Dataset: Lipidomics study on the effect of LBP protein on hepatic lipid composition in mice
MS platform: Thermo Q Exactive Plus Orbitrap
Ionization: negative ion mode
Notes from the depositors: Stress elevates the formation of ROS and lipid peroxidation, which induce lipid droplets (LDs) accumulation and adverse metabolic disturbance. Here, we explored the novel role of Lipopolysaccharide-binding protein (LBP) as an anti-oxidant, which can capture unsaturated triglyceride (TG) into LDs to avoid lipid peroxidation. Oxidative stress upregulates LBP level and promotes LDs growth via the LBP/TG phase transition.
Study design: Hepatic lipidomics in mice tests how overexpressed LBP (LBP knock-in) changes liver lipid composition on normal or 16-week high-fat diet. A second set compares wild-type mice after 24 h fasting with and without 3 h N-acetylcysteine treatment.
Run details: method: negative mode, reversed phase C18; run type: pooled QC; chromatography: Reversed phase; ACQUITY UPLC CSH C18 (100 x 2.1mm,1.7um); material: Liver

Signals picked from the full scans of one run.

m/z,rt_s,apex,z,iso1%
805.619,780,8.2e4,-,-
228.415,780,7.6e4,-,-
987.598,780,7.0e4,-,-
1043.616,781,2.7e5,1,52
971.618,781,2.7e5,1,52
1127.574,781,1.5e5,1,45
230.954,781,1.2e5,-,-
714.621,781,1.0e5,-,-
1195.561,781,8.6e4,-,-
1065.608,781,7.1e4,-,-
1117.619,783,3.4e5,1,64
820.639,783,2.5e5,1,47
1221.813,783,2.2e5,1,69
757.580,783,2.1e5,-,-
1111.602,783,1.5e5,1,55
1039.602,783,1.5e5,-,-
1185.605,783,1.5e5,1,70
210.948,783,1.2e5,-,-
1179.587,783,1.0e5,1,58
1066.616,783,9.8e4,-,-
1107.591,783,8.9e4,-,-
858.665,784,5.2e5,1,55
223.027,786,9.4e5,-,-
1321.321,786,8.7e5,-,-
239.058,786,5.9e5,-,-
748.507,786,4.7e5,1,43
313.077,786,4.4e5,-,-
667.604,786,4.1e5,1,25
656.574,786,2.8e5,-,-
1311.293,786,2.6e5,1,125
333.133,786,1.6e5,-,-
297.045,786,1.2e5,-,-
1338.311,786,1.0e5,-,-
225.023,786,9.2e4,-,-
240.057,786,7.7e4,-,-
394.888,787,5.3e5,1,8
896.672,787,1.5e5,1,44
1341.311,787,1.1e5,-,-
865.496,787,8.8e4,-,-
783.588,787,7.6e4,-,-
630.557,788,6.0e5,1,41
657.577,788,3.0e5,1,41
380.712,788,1.6e5,-,-
439.886,788,8.1e4,-,-
288.935,788,7.3e4,-,-
1180.788,790,1.7e5,1,73
808.619,790,1.7e5,1,52
442.891,790,1.7e5,-,-
850.557,790,1.5e5,-,-
276.797,790,1.3e5,-,-
830.589,790,1.2e5,-,-
211.881,790,1.1e5,-,-
900.665,790,1.1e5,-,-
400.907,790,7.7e4,-,-
827.560,790,7.1e4,-,-
248.959,791,7.5e5,-,-
384.933,791,6.7e5,1,9
727.617,791,4.9e5,1,53
890.690,791,4.4e5,1,59
778.614,791,4.1e5,1,50
242.942,791,4.0e5,-,-
722.439,791,2.3e5,-,-
306.917,791,2.1e5,-,-
367.904,791,2.0e5,-,-
910.656,791,2.0e5,-,-
844.678,791,1.7e5,-,-
530.863,791,1.7e5,-,-
510.879,791,1.5e5,-,-
362.939,791,1.5e5,-,-
962.682,791,1.4e5,1,58
786.598,791,1.4e5,1,47
435.891,791,1.3e5,-,-
664.622,791,1.2e5,-,-
958.677,791,1.2e5,-,-
656.882,791,1.2e5,-,-
880.661,791,1.1e5,1,62
650.865,791,9.6e4,-,-
308.914,791,8.1e4,-,-
503.879,791,7.3e4,-,-
316.946,793,8.7e5,1,5
452.920,793,6.3e5,1,9
692.616,793,5.5e5,1,56
378.916,793,4.8e5,-,-
520.907,793,4.6e5,1,12
830.669,793,4.2e5,-,-
446.903,793,3.8e5,1,8
310.929,793,3.6e5,-,-
326.901,793,2.5e5,-,-
462.875,793,2.5e5,-,-
582.878,793,1.7e5,-,-
254.915,793,1.6e5,-,-
436.875,793,1.1e5,-,-
536.881,793,1.1e5,-,-
368.887,793,1.0e5,-,-
376.901,793,8.8e4,-,-
524.845,793,8.4e4,-,-
430.926,793,7.8e4,-,-
724.869,793,7.7e4,-,-
371.899,793,7.3e4,-,-
746.588,794,6.3e5,1,45
774.523,794,4.1e5,1,43
756.587,794,3.6e5,1,47
632.595,794,1.6e5,-,-
803.637,794,1.5e5,1,51
238.930,794,1.4e5,-,-
598.851,794,1.3e5,-,-
384.860,794,1.2e5,-,-
712.522,794,1.2e5,-,-
468.894,794,1.1e5,-,-
304.912,794,9.7e4,-,-
714.522,794,8.9e4,-,-
832.611,794,8.6e4,-,-
717.611,794,8.3e4,-,-
440.886,794,8.3e4,-,-
504.862,794,8.3e4,-,-
824.575,794,8.1e4,-,-
646.853,794,7.4e4,-,-
388.872,794,7.2e4,-,-
318.735,795,4.3e5,-,-
752.599,795,3.7e5,1,53
514.890,795,3.0e5,-,-
588.895,795,2.7e5,-,-
299.917,795,1.6e5,-,-
374.904,795,1.6e5,-,-
578.866,795,1.2e5,-,-
638.607,795,1.0e5,-,-
666.838,795,1.0e5,-,-
730.572,795,9.3e4,-,-
322.902,795,8.9e4,-,-
390.890,795,7.5e4,-,-
698.582,797,1.6e5,-,-
790.516,797,1.5e5,1,43
868.684,797,1.2e5,-,-
806.603,798,3.0e5,1,56
708.611,798,2.9e5,1,58
665.563,798,2.3e5,1,40
688.504,798,1.2e5,-,-
741.472,798,8.8e4,-,-
720.572,799,8.7e5,1,53
888.666,799,3.3e5,-,-
606.580,799,2.5e5,-,-
694.591,799,1.3e5,-,-
682.595,801,9.0e5,1,57
704.618,801,2.5e5,1,46
786.523,801,1.3e5,-,-
699.586,801,1.1e5,-,-
872.673,801,9.1e4,-,-
1139.745,801,8.3e4,-,-
1267.609,801,8.0e4,-,-
764.501,802,3.7e5,1,44
864.665,802,3.6e5,1,50
666.601,802,3.6e5,1,41
672.567,802,3.5e5,1,40
978.644,802,3.5e5,1,72
942.682,802,3.1e5,1,48
862.650,802,2.9e5,1,55
640.585,802,2.7e5,1,40
914.682,802,1.7e5,-,-
796.661,802,1.6e5,-,-
956.602,802,1.5e5,1,49
900.628,802,1.2e5,-,-
210.667,802,1.1e5,-,-
656.571,802,1.0e5,-,-
1026.749,802,9.6e4,1,54
750.584,802,9.2e4,-,-
782.604,802,9.0e4,-,-
847.686,804,9.1e5,1,58
915.677,804,2.8e5,1,38
714.622,804,2.4e5,1,51
748.507,804,2.0e5,1,61
732.587,804,1.5e5,1,55
983.662,804,1.0e5,-,-
956.652,804,8.3e4,1,63
826.592,804,7.1e4,-,-
885.702,805,5.3e5,1,56
746.588,805,4.6e5,1,49
758.603,805,3.3e5,1,41
953.690,805,1.3e5,-,-
632.597,805,7.1e4,-,-
1086.724,806,4.9e5,1,60
889.668,806,1.7e5,-,-
794.541,806,1.6e5,1,59
717.610,806,7.7e4,-,-
766.536,808,2.2e5,1,59
808.618,808,1.8e5,1,59
749.585,808,1.3e5,-,-
344.133,808,1.1e5,-,-
872.632,808,1.0e5,-,-
1193.603,808,1.0e5,-,-
722.626,808,9.3e4,-,-
1126.619,808,8.8e4,-,-
1054.625,808,8.5e4,-,-
917.645,809,4.9e5,-,-
938.682,809,4.2e5,1,69
685.540,809,1.7e5,-,-
1058.636,809,1.4e5,-,-
361.161,809,1.0e5,-,-
998.670,809,9.8e4,-,-
221.153,809,9.6e4,-,-
806.621,809,7.2e4,-,-
